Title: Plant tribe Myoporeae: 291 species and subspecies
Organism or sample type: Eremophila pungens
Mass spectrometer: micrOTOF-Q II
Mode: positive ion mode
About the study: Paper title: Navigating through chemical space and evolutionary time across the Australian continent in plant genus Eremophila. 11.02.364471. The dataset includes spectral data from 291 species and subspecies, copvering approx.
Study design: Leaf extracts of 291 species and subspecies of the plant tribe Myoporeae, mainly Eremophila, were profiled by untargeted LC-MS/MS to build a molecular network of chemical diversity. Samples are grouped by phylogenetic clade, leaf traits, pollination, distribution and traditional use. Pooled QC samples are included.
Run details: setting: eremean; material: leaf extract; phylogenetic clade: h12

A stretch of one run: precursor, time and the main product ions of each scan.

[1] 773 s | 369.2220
S (above 25% of base peak):
99.079,189.126,205.120,207.141,223.132,235.134
M (5-25%):
71.086,81.072,95.048,124.121,143.085,147.080,147.118,151.109,157.105,159.111,171.121,175.110,176.108,187.114,189.043,206.123,217.122,219.135,224.145,236.141,253.142,253.187

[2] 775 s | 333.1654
S (above 25% of base peak):
155.085,183.115,227.106
M (5-25%):
141.072,142.077,143.083,168.094,184.120,228.110,297.152,315.158
W (below 5%):
169.066,209.095

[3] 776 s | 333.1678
S (above 25% of base peak):
155.086,183.118,227.108
M (5-25%):
141.073,142.078,143.083,168.092,169.066,184.120,209.093,228.112,297.149,315.158
W (below 5%):
156.087

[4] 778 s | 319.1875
S (above 25% of base peak):
131.082,143.087,145.102,157.099,185.132,213.129,231.138,232.140,233.117
M (5-25%):
71.049,91.056,105.067,107.085,119.084,129.069,144.086,158.104,159.116,173.102,175.072,175.109,186.137,187.111,189.088,203.103,203.141,205.126,215.109

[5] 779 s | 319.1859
S (above 25% of base peak):
131.085,143.086,145.101,157.101,185.132,189.090,213.126,231.136,232.136,233.118
M (5-25%):
71.048,81.070,105.070,107.084,119.085,129.067,159.115,169.098,171.105,175.076,175.107,187.113,187.146,203.108,203.143,205.119,214.123,215.105

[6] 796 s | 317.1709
S (above 25% of base peak):
143.086,185.131,187.074,229.120,299.166,317.175
M (5-25%):
71.046,111.048,128.065,129.068,131.086,144.089,145.097,155.088,157.097,168.092,172.084,173.060,173.096,183.080,183.118,203.138,211.111,213.125,230.125,231.138,232.155,300.163

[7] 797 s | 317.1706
S (above 25% of base peak):
143.086,185.132,187.074,229.122,299.162,317.174
M (5-25%):
71.048,128.061,129.068,131.086,144.095,145.107,157.102,169.065,169.101,173.059,173.092,186.139,187.143,188.078,211.111,213.125,230.126,231.138,300.171
W (below 5%):
130.071,175.085,189.090

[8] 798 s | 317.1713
S (above 25% of base peak):
129.069,143.085,185.133,187.075,229.124,299.164,317.175
M (5-25%):
71.049,128.063,144.088,145.107,157.100,161.060,168.093,169.066,173.059,173.093,174.060,183.116,186.133,188.075,189.089,203.139,211.113,213.128,230.126,231.139,300.166

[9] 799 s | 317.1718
S (above 25% of base peak):
143.085,185.134,187.074,229.121,299.164,317.174
M (5-25%):
71.050,128.062,129.070,131.085,144.090,145.100,157.102,169.061,172.084,173.058,173.098,188.078,189.091,211.113,213.123,230.125,231.136,300.165
W (below 5%):
183.114

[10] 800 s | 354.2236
S (above 25% of base peak):
185.132,213.127,229.122,231.138
M (5-25%):
93.070,119.081,131.084,143.085,145.099,157.095,186.134,189.089,203.105,203.138,204.179,214.124,230.128,232.141,233.139,299.163,300.165,301.173,317.170,318.179
W (below 5%):
71.046,111.062,187.152

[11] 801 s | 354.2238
S (above 25% of base peak):
185.132,213.125,231.140,299.167
M (5-25%):
107.083,131.082,143.086,144.082,145.101,157.102,175.072,186.136,187.154,189.091,201.128,203.112,214.134,229.123,230.123,232.144,300.169,317.173
W (below 5%):
57.067,71.052,123.041,159.112,187.082,301.170

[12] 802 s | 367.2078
S (above 25% of base peak):
71.084,99.081,187.114,205.122,221.116,223.134,233.116,251.129,321.206,349.202
M (5-25%):
145.099,159.119,163.110,175.076,177.092,177.132,189.127,191.109,201.128,203.107,206.128,215.107,224.138,234.118,235.123,252.130,322.234,350.210

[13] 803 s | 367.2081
S (above 25% of base peak):
71.085,99.080,187.111,189.125,205.123,221.119,223.132,233.117,251.127,321.204,349.200
M (5-25%):
100.085,131.085,143.086,159.126,177.099,188.113,195.145,203.107,207.109,207.133,215.105,217.122,222.126,224.139,234.120,252.126,322.208

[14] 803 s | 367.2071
S (above 25% of base peak):
71.085,99.081,187.111,205.122,223.132,233.117,251.128,321.206,349.201
M (5-25%):
119.085,149.055,159.118,161.092,161.127,177.093,189.126,195.102,203.115,206.121,207.102,215.105,217.120,221.118,224.136,234.115,235.129,252.132,350.208

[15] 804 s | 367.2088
S (above 25% of base peak):
99.082,187.112,205.125,221.116,223.134,233.117,251.127,321.201,349.199
M (5-25%):
71.087,145.103,149.060,159.118,175.111,177.093,177.131,189.128,193.122,203.104,206.122,215.099,217.120,222.114,224.137,231.123,235.126,322.202,350.203

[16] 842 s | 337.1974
S (above 25% of base peak):
143.086,145.102,185.130,203.141,213.127,231.135
M (5-25%):
71.048,91.051,93.070,105.069,119.087,129.071,131.087,132.089,133.100,149.056,157.101,161.092,163.111,171.082,173.097,175.072,186.136,201.124,214.131,215.141,219.136,232.140

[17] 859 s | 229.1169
S (above 25% of base peak):
128.061,143.085
M (5-25%):
129.069,131.090,141.068,144.090,146.072,155.058,157.104,169.066,185.129,187.073
W (below 5%):
142.071,171.080

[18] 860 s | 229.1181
S (above 25% of base peak):
128.061,143.086
M (5-25%):
129.064,131.087,141.070,144.087,155.062,155.085,169.071
W (below 5%):
103.055

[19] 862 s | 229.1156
S (above 25% of base peak):
128.062,143.085
M (5-25%):
79.052,129.060,141.072,143.177,144.090,159.077,169.075,185.126
W (below 5%):
91.048

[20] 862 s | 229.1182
S (above 25% of base peak):
128.062,143.086
M (5-25%):
129.068,144.089,145.100,155.056,169.064,170.080
W (below 5%):
154.081,157.095

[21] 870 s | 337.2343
S (above 25% of base peak):
99.080,203.142
M (5-25%):
71.084,95.090,100.084,105.072,119.090,143.086,145.102,147.112,161.140,163.109,165.128,204.142,233.147
W (below 5%):
107.079,159.118,166.123,187.184

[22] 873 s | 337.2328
S (above 25% of base peak):
71.085,99.080,203.142
M (5-25%):
100.080,147.115,159.114,161.132,165.127,173.118,185.134
W (below 5%):
105.068,119.080,163.112,204.147

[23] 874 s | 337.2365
S (above 25% of base peak):
71.086,99.081,165.128,203.141
M (5-25%):
95.083,100.085,105.068,109.062,119.084,133.099,143.086,147.117,159.118,160.113,161.134,163.108,173.120,185.137,186.148,189.096,200.108,201.125,204.143

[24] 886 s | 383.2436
S (above 25% of base peak):
185.130,213.134,231.136
M (5-25%):
71.085,81.069,93.070,99.080,105.070,107.086,119.096,123.041,131.080,135.116,137.056,143.088,145.100,149.065,165.132,175.078,186.140,189.095,199.143,203.143,232.140,249.155,329.220,330.213,347.230

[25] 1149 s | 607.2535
S (above 25% of base peak):
607.251
M (5-25%):
235.142,245.135,249.184,547.231

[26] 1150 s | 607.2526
S (above 25% of base peak):
607.252
M (5-25%):
579.264
W (below 5%):
121.106

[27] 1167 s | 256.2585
S (above 25% of base peak):
88.076,102.089,256.261
M (5-25%):
60.043,69.070,71.050,71.083,74.060,83.085,97.099,109.100,116.105,130.120,144.136

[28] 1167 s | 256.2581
S (above 25% of base peak):
88.074,256.260
M (5-25%):
71.085,74.062,83.086,85.104,100.078,102.093,116.106
W (below 5%):
69.070,71.047,89.077,95.085,130.118

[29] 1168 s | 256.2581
S (above 25% of base peak):
74.059,88.075,102.091
M (5-25%):
69.077,71.050,71.089,72.087,81.068,83.086,85.098,89.077,95.082,97.065,97.101,100.074,103.094,109.101,116.109,130.121,144.137,153.021,158.145
W (below 5%):
172.165

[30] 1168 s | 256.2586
S (above 25% of base peak):
74.060,88.076,102.091
M (5-25%):
69.067,71.050,71.084,83.047,83.084,85.102,89.078,95.088,97.098,100.071,116.105,130.124,172.183,186.180
W (below 5%):
81.067,93.068,158.151
